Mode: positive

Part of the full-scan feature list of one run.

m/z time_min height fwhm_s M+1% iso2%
634.630 16.75 6.7e1 8 - -
616.575 16.75 6.2e1 15 - -
664.670 16.75 5.6e1 5 - -
588.548 16.75 5.1e1 10 - -
656.610 16.75 4.3e1 6 - -
672.646 16.75 3.9e1 4 - -
657.604 16.75 3.5e1 8 - -
520.491 16.75 3.0e1 5 - -
625.646 16.75 2.2e1 4 - -
471.365 16.75 1.5e1 4 - -
338.345 16.76 5.4e1 3 - -
690.678 16.76 4.6e1 6 - -
563.530 16.76 4.0e1 15 - -
537.523 16.76 3.9e1 7 - -
575.536 16.76 3.7e1 4 - -
629.575 16.76 3.4e1 4 - -
751.531 16.76 2.7e1 3 - -
561.531 16.76 2.4e1 4 - -
653.679 16.76 2.1e1 5 - -
707.511 16.76 2.0e1 4 - -
136.023 16.76 1.6e1 5 - -
713.692 16.76 1.6e1 4 - -
527.427 16.76 1.4e1 4 - -
622.636 16.77 6.6e1 7 - -
574.534 16.77 4.8e1 5 - -
597.620 16.77 3.4e1 10 - -
641.552 16.77 2.4e1 6 - -
564.556 16.78 6.9e1 15 - -
646.625 16.78 6.8e1 10 - -
650.649 16.78 6.7e1 8 67 -
551.525 16.78 3.4e1 7 - -
572.519 16.78 3.3e1 11 - -
508.479 16.78 3.3e1 4 - -
528.428 16.78 2.5e1 4 - -
723.672 16.78 2.2e1 4 - -
493.462 16.78 1.3e1 7 - -
662.648 16.79 6.8e1 9 - -
576.554 16.79 6.2e1 30 - -
720.730 16.79 2.9e1 6 - -
626.550 16.79 2.8e1 5 - -
102.092 16.79 2.1e1 5 - -
105.958 16.79 1.5e1 7 - -
660.641 16.79 5.9e1 11 - -
672.637 16.79 5.4e1 7 - -
551.540 16.79 4.6e1 9 - -
652.670 16.79 4.4e1 2 - -
655.594 16.79 3.1e1 7 - -
339.354 16.79 1.9e1 3 - -
167.040 16.79 1.4e1 3 - -
636.632 16.80 6.9e1 4 58 -
582.600 16.80 6.7e1 14 - -
624.636 16.80 6.4e1 6 - -
445.322 16.80 3.2e1 6 - -
507.459 16.80 2.7e1 7 - -
486.504 16.80 1.7e1 5 - -
603.559 16.81 5.2e1 10 - -
602.569 16.81 5.1e1 5 - -
577.552 16.81 4.9e1 15 - -
657.625 16.81 3.2e1 3 - -
665.656 16.81 2.8e1 4 - -
129.992 16.81 1.4e1 3 - -
731.691 16.81 1.4e1 5 - -
610.633 16.82 5.9e1 4 - -
633.614 16.82 4.5e1 6 - -
556.579 16.82 2.9e1 6 - -
313.244 16.82 2.8e1 14 - -
719.563 16.82 2.5e1 4 - -
511.510 16.82 2.2e1 6 - -
506.479 16.82 2.0e1 3 - -
705.510 16.82 1.7e1 4 - -
501.410 16.82 1.2e1 5 - -
590.570 16.83 6.9e1 11 - -
635.634 16.83 5.0e1 6 - -
642.598 16.83 4.6e1 7 - -
579.567 16.84 5.4e1 13 - -
406.340 16.84 4.8e1 5 - -
548.522 16.84 4.5e1 9 - -
656.604 16.84 4.1e1 4 - -
534.496 16.84 4.1e1 6 - -
522.494 16.84 3.3e1 9 - -
520.494 16.84 3.0e1 3 - -
587.539 16.84 2.9e1 8 - -
698.653 16.84 2.9e1 6 - -
407.335 16.84 2.0e1 4 - -
505.441 16.84 2.0e1 5 - -
610.622 16.84 6.7e1 4 - -
628.574 16.84 5.2e1 14 - -
414.271 16.84 4.4e1 8 - -
510.503 16.84 3.9e1 11 - -
615.568 16.84 3.1e1 5 - -
597.514 16.84 2.0e1 4 - -
776.596 16.84 1.1e1 3 - -
646.630 16.85 6.0e1 5 - -
536.166 16.85 4.6e1 5 - -
522.507 16.85 4.4e1 26 - -
560.518 16.85 3.7e1 8 - -
665.682 16.85 3.6e1 3 - -
508.491 16.85 3.3e1 7 - -
531.412 16.85 2.8e1 5 - -
675.659 16.85 2.6e1 2 - -
